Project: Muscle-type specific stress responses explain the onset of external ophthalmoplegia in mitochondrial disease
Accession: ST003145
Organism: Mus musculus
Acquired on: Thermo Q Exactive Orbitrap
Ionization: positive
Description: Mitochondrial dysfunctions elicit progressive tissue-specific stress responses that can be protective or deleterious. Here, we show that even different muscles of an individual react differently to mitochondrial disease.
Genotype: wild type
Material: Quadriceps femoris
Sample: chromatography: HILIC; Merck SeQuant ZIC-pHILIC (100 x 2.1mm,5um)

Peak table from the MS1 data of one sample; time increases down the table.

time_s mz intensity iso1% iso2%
485 264.067 1.8e5 - -
485 301.143 1.6e5 - -
485 333.908 1.4e5 - -
486 262.069 1.8e6 - -
486 118.082 9.9e5 - -
486 102.091 8.1e5 - -
486 206.102 6.2e5 - -
486 222.020 4.8e5 - -
486 288.203 2.7e5 - -
486 210.089 2.6e5 - -
486 118.052 2.5e5 - -
486 70.065 2.1e5 - -
486 134.081 2.1e5 - -
486 431.866 2.0e5 - -
486 329.174 1.5e5 - -
486 531.823 1.4e5 - -
486 560.726 1.3e5 - -
487 184.064 1.8e6 6 6
487 198.124 5.3e5 - -
487 118.079 2.4e5 - -
487 259.976 2.3e5 - -
487 387.876 1.8e5 - -
487 261.145 1.6e5 - -
489 61.040 1.7e6 - -
489 84.081 4.7e5 - -
489 352.171 3.4e5 - -
489 189.087 2.5e5 - -
490 298.814 1.8e6 - -
490 244.129 7.4e5 - -
490 232.040 4.1e5 - -
490 222.824 3.3e5 - -
490 220.902 1.8e5 - -
490 190.013 1.6e5 - -
490 593.822 1.4e5 - -
491 233.132 1.0e6 - -
491 203.103 8.9e5 10 -
491 74.071 4.0e5 - -
491 217.082 2.3e5 - -
491 147.076 2.2e5 - -
491 293.161 2.1e5 - -
